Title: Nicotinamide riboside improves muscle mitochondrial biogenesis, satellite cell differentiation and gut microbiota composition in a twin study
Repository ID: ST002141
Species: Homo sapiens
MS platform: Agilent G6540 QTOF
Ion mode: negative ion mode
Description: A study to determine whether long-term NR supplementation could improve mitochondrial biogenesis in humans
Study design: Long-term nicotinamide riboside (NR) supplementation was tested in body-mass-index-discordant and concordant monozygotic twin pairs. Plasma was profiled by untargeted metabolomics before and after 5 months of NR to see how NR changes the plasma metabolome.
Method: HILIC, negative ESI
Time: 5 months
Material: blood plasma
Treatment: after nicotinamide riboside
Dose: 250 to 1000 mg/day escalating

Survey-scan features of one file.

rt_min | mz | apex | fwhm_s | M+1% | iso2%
11.11 | 705.000 | 1.1e3 | 24 | - | -
11.11 | 773.002 | 9.6e2 | 18 | - | -
11.11 | 292.992 | 9.2e2 | 4 | - | -
11.11 | 764.996 | 8.2e2 | 8 | - | -
11.11 | 865.007 | 8.0e2 | 21 | - | -
11.11 | 873.011 | 7.9e2 | 4 | - | -
11.12 | 580.997 | 1.2e3 | 26 | 49 | -
11.12 | 350.997 | 1.2e3 | 8 | - | -
11.12 | 366.992 | 1.1e3 | 11 | - | -
11.12 | 462.996 | 1.1e3 | 26 | - | -
11.12 | 811.003 | 1.1e3 | 51 | - | -
11.12 | 364.994 | 9.9e2 | 17 | - | -
11.13 | 372.995 | 1.2e3 | 21 | - | -
11.13 | 544.995 | 1.2e3 | 15 | - | -
11.13 | 632.999 | 1.2e3 | 39 | - | -
11.13 | 520.992 | 1.2e3 | 14 | - | -
11.13 | 683.000 | 1.1e3 | 23 | - | -
11.13 | 803.005 | 1.1e3 | 44 | - | -
11.13 | 665.002 | 1.0e3 | 7 | - | -
11.13 | 841.009 | 1.0e3 | 16 | - | -
11.13 | 869.003 | 9.0e2 | 18 | - | -
11.13 | 304.995 | 8.3e2 | 4 | - | -
11.13 | 939.012 | 7.9e2 | 9 | - | -
11.14 | 561.000 | 1.3e3 | 14 | - | -
11.14 | 598.996 | 1.2e3 | 15 | - | -
11.14 | 692.998 | 1.1e3 | 18 | - | -
11.14 | 272.995 | 8.4e2 | 10 | - | -
11.15 | 671.004 | 1.2e3 | 10 | - | -
11.15 | 685.000 | 1.2e3 | 36 | - | -
11.15 | 610.998 | 1.1e3 | 9 | - | -
11.15 | 320.996 | 1.1e3 | 18 | - | -
11.15 | 731.001 | 1.1e3 | 24 | - | -
11.15 | 302.990 | 9.2e2 | 20 | - | -
11.15 | 919.005 | 8.9e2 | 51 | - | -
11.15 | 1019.019 | 8.5e2 | 7 | - | -
11.15 | 877.006 | 8.1e2 | 20 | - | -
11.15 | 923.005 | 8.1e2 | 21 | - | -
11.15 | 697.009 | 8.0e2 | 6 | - | -
11.16 | 484.998 | 1.2e3 | 24 | - | -
11.16 | 789.004 | 1.2e3 | 50 | 39 | -
11.16 | 566.999 | 1.1e3 | 20 | - | -
11.16 | 659.002 | 1.1e3 | 32 | - | -
11.16 | 679.000 | 9.8e2 | 26 | - | -
11.16 | 931.009 | 8.6e2 | 8 | - | -
11.17 | 627.000 | 1.2e3 | 42 | - | -
11.17 | 744.998 | 1.1e3 | 29 | - | -
11.17 | 688.999 | 1.0e3 | 23 | - | -
11.17 | 352.988 | 1.0e3 | 4 | - | -
11.17 | 633.005 | 1.0e3 | 5 | - | -
11.17 | 212.994 | 9.1e2 | 7 | - | -
11.17 | 813.005 | 8.5e2 | 10 | - | -
11.17 | 710.994 | 8.2e2 | 5 | - | -
11.18 | 402.998 | 1.2e3 | 10 | - | -
11.18 | 417.000 | 1.1e3 | 6 | - | -
11.18 | 787.004 | 1.0e3 | 48 | - | -
11.18 | 752.999 | 1.0e3 | 35 | - | -
11.18 | 889.005 | 1.0e3 | 18 | - | -
11.18 | 699.001 | 9.9e2 | 21 | - | -
11.18 | 857.015 | 7.9e2 | 4 | - | -
11.19 | 424.994 | 1.3e3 | 23 | - | -
11.19 | 649.001 | 1.2e3 | 28 | - | -
11.19 | 388.999 | 1.2e3 | 6 | - | -
11.19 | 715.007 | 1.0e3 | 7 | - | -
11.19 | 602.998 | 1.0e3 | 23 | - | -
11.20 | 336.990 | 1.2e3 | 12 | - | -
11.20 | 637.001 | 1.2e3 | 24 | - | -
11.20 | 769.004 | 1.1e3 | 69 | - | -
11.20 | 579.000 | 1.0e3 | 28 | - | -
11.20 | 234.986 | 1.0e3 | 8 | - | -
11.20 | 755.004 | 9.6e2 | 9 | - | -
11.21 | 414.994 | 1.1e3 | 18 | - | -
11.21 | 727.000 | 1.1e3 | 22 | - | -
11.21 | 416.993 | 1.1e3 | 4 | - | -
11.21 | 286.989 | 9.7e2 | 2 | - | -
11.21 | 288.994 | 9.7e2 | 11 | - | -
11.21 | 242.988 | 9.7e2 | 21 | - | -
11.21 | 885.002 | 8.5e2 | 7 | - | -
11.21 | 951.010 | 8.1e2 | 74 | - | -
11.22 | 657.002 | 1.2e3 | 23 | - | -
11.22 | 630.996 | 1.2e3 | 12 | - | -
11.22 | 757.004 | 1.1e3 | 21 | - | -
11.22 | 676.996 | 1.1e3 | 12 | - | -
11.22 | 861.007 | 1.0e3 | 46 | - | -
11.22 | 278.988 | 9.8e2 | 5 | - | -
11.22 | 754.994 | 9.6e2 | 13 | - | -
11.22 | 825.010 | 9.3e2 | 12 | - | -
11.22 | 961.008 | 8.0e2 | 28 | - | -
11.23 | 298.996 | 1.2e3 | 42 | - | -
11.23 | 430.991 | 1.2e3 | 18 | - | -
11.23 | 312.991 | 1.2e3 | 31 | - | -
11.23 | 476.999 | 1.1e3 | 4 | - | -
11.23 | 475.000 | 1.1e3 | 6 | - | -
11.23 | 398.997 | 1.0e3 | 11 | - | -
11.23 | 577.000 | 1.0e3 | 25 | - | -
11.23 | 829.003 | 9.5e2 | 35 | - | -
11.23 | 801.004 | 9.1e2 | 33 | - | -
11.23 | 859.005 | 8.7e2 | 28 | - | -
11.23 | 827.000 | 8.3e2 | 29 | - | -
11.24 | 663.002 | 1.2e3 | 90 | - | -
11.24 | 520.999 | 1.2e3 | 9 | - | -
